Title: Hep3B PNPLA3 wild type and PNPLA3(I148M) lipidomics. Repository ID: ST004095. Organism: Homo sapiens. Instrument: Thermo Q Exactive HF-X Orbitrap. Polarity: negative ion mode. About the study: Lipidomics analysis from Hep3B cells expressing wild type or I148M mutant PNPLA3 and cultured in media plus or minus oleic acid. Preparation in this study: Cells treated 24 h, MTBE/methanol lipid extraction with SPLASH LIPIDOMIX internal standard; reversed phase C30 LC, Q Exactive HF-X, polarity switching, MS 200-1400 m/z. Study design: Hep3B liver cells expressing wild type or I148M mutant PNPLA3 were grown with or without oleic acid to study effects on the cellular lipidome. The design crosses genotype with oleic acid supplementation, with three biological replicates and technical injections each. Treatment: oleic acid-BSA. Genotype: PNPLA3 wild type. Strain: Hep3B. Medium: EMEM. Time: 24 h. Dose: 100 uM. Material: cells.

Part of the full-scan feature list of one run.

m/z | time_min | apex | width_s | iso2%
234.9291 | 17.79 | 8.4e4 | 182 | -
1097.8591 | 17.79 | 3.9e4 | 21 | -
1011.7638 | 17.81 | 3.4e5 | 9 | 26
786.6383 | 17.82 | 6.2e4 | 6 | -
1105.7661 | 17.84 | 1.2e5 | 5 | -
524.5128 | 17.84 | 7.7e4 | 113 | -
985.7481 | 17.85 | 5.7e4 | 5 | -
743.6339 | 17.85 | 4.0e4 | 57 | -
326.1875 | 17.85 | 3.8e4 | 46 | -
854.6641 | 17.87 | 1.5e5 | 8 | -
721.5863 | 17.87 | 4.2e4 | 84 | -
212.9986 | 17.87 | 3.6e4 | 10 | -
747.6318 | 17.89 | 2.9e5 | 4 | -
780.6725 | 17.89 | 1.0e5 | 5 | -
348.9539 | 17.89 | 7.2e4 | 49 | -
668.6124 | 17.89 | 6.7e4 | 6 | -
567.5361 | 17.89 | 6.7e4 | 31 | -
203.9405 | 17.89 | 6.5e4 | 11 | -
248.8891 | 17.89 | 5.1e4 | 16 | -
700.0023 | 17.89 | 4.9e4 | 4 | -
689.3298 | 17.89 | 4.4e4 | 5 | -
228.9632 | 17.89 | 4.1e4 | 20 | -
732.6249 | 17.89 | 3.7e4 | 10 | -
204.9398 | 17.90 | 1.3e5 | 96 | -
588.8975 | 17.90 | 7.6e4 | 36 | -
582.8804 | 17.90 | 5.5e4 | 28 | -
656.8851 | 17.90 | 5.2e4 | 71 | -
741.5684 | 17.90 | 4.0e4 | 58 | -
624.8678 | 17.90 | 3.9e4 | 20 | -
549.5254 | 17.90 | 3.8e4 | 10 | -
884.7207 | 17.92 | 1.3e5 | 5 | -
1393.9157 | 17.92 | 7.4e4 | 8 | -
873.7072 | 17.94 | 2.3e5 | 21 | 16
802.6331 | 18.04 | 7.7e4 | 7 | -
843.5924 | 18.05 | 1.3e5 | 88 | -
720.5898 | 18.05 | 5.3e4 | 78 | -
896.6358 | 18.07 | 8.7e4 | 7 | -
964.6236 | 18.07 | 4.2e4 | 6 | -
1443.9312 | 18.07 | 4.1e4 | 14 | -
523.5093 | 18.08 | 2.0e5 | 168 | -
236.9299 | 18.08 | 1.5e5 | 201 | -
720.6511 | 18.08 | 1.4e5 | 6 | -
788.6391 | 18.08 | 1.0e5 | 6 | -
1039.9026 | 18.10 | 4.7e4 | 6 | -
1107.8898 | 18.10 | 4.1e4 | 5 | -
708.6516 | 18.12 | 1.3e5 | 6 | -
1343.9007 | 18.12 | 1.1e5 | 10 | 35
776.6386 | 18.12 | 9.0e4 | 6 | -
762.6002 | 18.16 | 2.3e5 | 98 | -
1469.9473 | 18.16 | 5.0e4 | 13 | -
696.6516 | 18.18 | 1.6e5 | 6 | -
764.6395 | 18.18 | 1.0e5 | 6 | -
666.6410 | 18.18 | 1.0e5 | 6 | -
734.6287 | 18.18 | 5.0e4 | 5 | -
1391.8982 | 18.21 | 7.2e4 | 8 | -
1420.9344 | 18.23 | 9.1e4 | 22 | -
778.6378 | 18.24 | 6.1e4 | 40 | -
795.5878 | 18.24 | 3.7e4 | 66 | -
684.4558 | 18.24 | 3.7e4 | 7 | -
536.8839 | 18.26 | 3.7e4 | 42 | -
1417.9145 | 18.30 | 1.5e5 | 10 | 86
697.4633 | 18.30 | 8.9e4 | 8 | -
1485.9019 | 18.30 | 4.8e4 | 8 | -
248.8899 | 18.30 | 4.0e4 | 15 | -
698.6228 | 18.32 | 4.5e4 | 5 | 59
214.4143 | 18.32 | 4.1e4 | 18 | -
692.6568 | 18.32 | 4.0e4 | 5 | -
776.6388 | 18.33 | 2.6e5 | 6 | -
742.6313 | 18.33 | 6.6e4 | 124 | -
1445.9445 | 18.35 | 1.8e5 | 15 | -
1486.9045 | 18.35 | 3.8e4 | 9 | -
696.6515 | 18.37 | 1.5e5 | 5 | -
764.6406 | 18.37 | 5.7e4 | 5 | -
1357.9170 | 18.38 | 3.6e4 | 9 | -
1579.9026 | 18.40 | 4.8e4 | 9 | -
943.7197 | 18.40 | 4.6e4 | 17 | -
1443.9296 | 18.41 | 1.9e5 | 8 | -
1511.9164 | 18.41 | 7.1e4 | 8 | 47
1065.8096 | 18.43 | 8.0e4 | 7 | 29
710.4710 | 18.43 | 7.8e4 | 11 | -
706.6721 | 18.43 | 6.3e4 | 5 | -
1472.9659 | 18.44 | 1.1e5 | 16 | -
1383.9307 | 18.47 | 9.4e4 | 10 | 56
1039.7947 | 18.48 | 2.3e5 | 6 | 33
888.7256 | 18.48 | 1.1e5 | 20 | -
719.5861 | 18.48 | 1.1e5 | 147 | -
942.7173 | 18.48 | 6.0e4 | 21 | -
537.5250 | 18.50 | 2.4e5 | 108 | 11
1013.7786 | 18.50 | 6.7e4 | 9 | -
482.3355 | 18.50 | 4.2e4 | 5 | -
1537.9326 | 18.50 | 4.0e4 | 8 | 49
1469.9441 | 18.52 | 1.4e5 | 8 | -
820.7394 | 18.52 | 6.2e4 | 5 | -
738.5830 | 18.52 | 4.2e4 | 67 | -
887.7224 | 18.53 | 1.7e5 | 23 | -
249.0337 | 18.53 | 5.3e4 | 44 | -
1606.9216 | 18.53 | 4.1e4 | 7 | -
723.4786 | 18.55 | 5.5e4 | 8 | -
1409.9481 | 18.58 | 1.8e5 | 8 | 36
1345.9153 | 18.58 | 6.7e4 | 11 | 33
748.6465 | 18.59 | 1.8e5 | 5 | -
848.6753 | 18.59 | 5.9e4 | 15 | -
248.9480 | 18.65 | 4.9e4 | 47 | -
722.6669 | 18.66 | 2.9e5 | 8 | -
747.6157 | 18.66 | 2.1e5 | 136 | -
790.6545 | 18.66 | 1.3e5 | 9 | -
1435.9665 | 18.66 | 1.3e5 | 8 | 41
1393.9140 | 18.66 | 7.5e4 | 11 | -
1498.9796 | 18.66 | 7.3e4 | 9 | -
248.8858 | 18.66 | 4.4e4 | 23 | -
468.8962 | 18.66 | 3.7e4 | 20 | -
916.7017 | 18.68 | 8.7e4 | 33 | 27
230.9312 | 18.68 | 8.6e4 | 164 | -
985.7950 | 18.68 | 4.2e4 | 19 | -
890.6851 | 18.69 | 6.4e4 | 19 | -
1419.9294 | 18.71 | 2.9e5 | 11 | -
1487.9165 | 18.71 | 8.9e4 | 11 | 36
698.4708 | 18.71 | 7.9e4 | 8 | -
744.5974 | 18.71 | 5.4e4 | 86 | -
1555.9047 | 18.72 | 5.7e4 | 10 | 49
248.8896 | 18.72 | 5.0e4 | 29 | -
1011.8113 | 18.72 | 4.1e4 | 25 | -
265.1477 | 18.75 | 3.7e4 | 125 | -
735.5815 | 18.78 | 2.5e5 | 138 | -
737.5802 | 18.78 | 9.7e4 | 105 | -
764.6074 | 18.78 | 3.9e4 | 54 | -
1474.9808 | 18.80 | 2.3e5 | 14 | -
1513.9322 | 18.80 | 1.8e5 | 8 | -
820.7396 | 18.80 | 5.6e4 | 6 | -
1507.9133 | 18.80 | 5.0e4 | 9 | -
717.6115 | 18.80 | 4.0e4 | 91 | -
551.5407 | 18.81 | 2.2e5 | 98 | -
711.4791 | 18.81 | 1.4e5 | 8 | -
846.7554 | 18.81 | 1.0e5 | 4 | -
1581.9191 | 18.81 | 8.5e4 | 9 | 49
1495.9599 | 18.81 | 5.4e4 | 9 | -
1649.9058 | 18.81 | 4.7e4 | 9 | -
748.6180 | 18.81 | 4.5e4 | 66 | -
834.7556 | 18.83 | 1.3e5 | 4 | -
715.6127 | 18.84 | 7.8e4 | 132 | -
213.9103 | 18.84 | 4.4e4 | 120 | -
1473.9757 | 18.86 | 2.9e5 | 15 | -
552.5441 | 18.86 | 8.3e4 | 75 | -
795.6351 | 18.86 | 5.7e4 | 44 | -
856.6800 | 18.86 | 4.5e4 | 6 | -
1080.8605 | 18.86 | 3.8e4 | 7 | -
1385.9465 | 18.87 | 1.0e5 | 10 | 34
473.2821 | 18.87 | 9.0e4 | 25 | -
280.9828 | 18.87 | 6.3e4 | 40 | -
1471.9608 | 18.90 | 2.9e5 | 9 | -
861.5927 | 18.90 | 5.7e4 | 108 | -
724.4864 | 18.92 | 1.0e5 | 9 | -
1539.9495 | 18.93 | 9.8e4 | 9 | 40
839.6182 | 18.93 | 8.2e4 | 60 | -
1607.9346 | 18.93 | 6.1e4 | 9 | 51
629.4428 | 18.93 | 4.7e4 | 45 | -
859.5885 | 18.95 | 2.3e5 | 128 | -
1433.9436 | 18.96 | 4.2e4 | 9 | -
967.8445 | 18.96 | 3.9e4 | 5 | -
1411.9638 | 18.98 | 2.3e5 | 10 | 49
736.5848 | 18.98 | 1.3e5 | 130 | -
214.4146 | 18.99 | 4.2e4 | 5 | -
1497.9748 | 19.01 | 7.2e4 | 11 | -
1475.9911 | 19.02 | 3.2e5 | 24 | -
773.6412 | 19.02 | 3.8e4 | 55 | -
1437.9809 | 19.04 | 2.1e5 | 9 | 41
1499.9859 | 19.05 | 5.0e4 | 19 | -
1459.9609 | 19.07 | 5.2e4 | 8 | 60
248.8919 | 19.08 | 5.3e4 | 5 | -
1347.9310 | 19.08 | 4.4e4 | 14 | -
846.7555 | 19.10 | 9.9e4 | 9 | -
820.7402 | 19.10 | 9.1e4 | 5 | -
214.4103 | 19.10 | 6.5e4 | 6 | -
699.4786 | 19.10 | 6.1e4 | 11 | -
1396.9323 | 19.10 | 5.0e4 | 12 | -
888.7262 | 19.10 | 3.8e4 | 6 | -
822.7551 | 19.11 | 6.7e4 | 5 | -
239.1286 | 19.11 | 4.3e4 | 70 | -
1373.9474 | 19.13 | 2.4e5 | 12 | 37
1421.9450 | 19.13 | 2.1e5 | 12 | -
1489.9346 | 19.13 | 6.2e4 | 16 | 55
699.9802 | 19.14 | 5.1e4 | 11 | -
917.7627 | 19.14 | 4.2e4 | 4 | -
1515.9481 | 19.17 | 1.6e5 | 10 | 44
712.9880 | 19.17 | 1.2e5 | 11 | -
1651.9238 | 19.17 | 4.8e4 | 13 | -
1509.9288 | 19.17 | 4.6e4 | 8 | -
1557.9212 | 19.17 | 3.8e4 | 15 | -
485.4195 | 19.19 | 1.0e5 | 72 | -
1583.9338 | 19.19 | 8.2e4 | 12 | 47
214.4131 | 19.19 | 6.0e4 | 11 | -
623.5985 | 19.19 | 5.1e4 | 25 | -
727.5996 | 19.19 | 4.6e4 | 74 | -
612.5639 | 19.20 | 9.4e4 | 42 | -
659.4537 | 19.20 | 4.2e4 | 49 | -
1561.9464 | 19.20 | 3.7e4 | 12 | -
528.4695 | 19.21 | 1.7e5 | 88 | -
712.4867 | 19.21 | 1.5e5 | 11 | -
541.4831 | 19.21 | 1.1e5 | 75 | -
499.4352 | 19.23 | 2.9e5 | 88 | 7
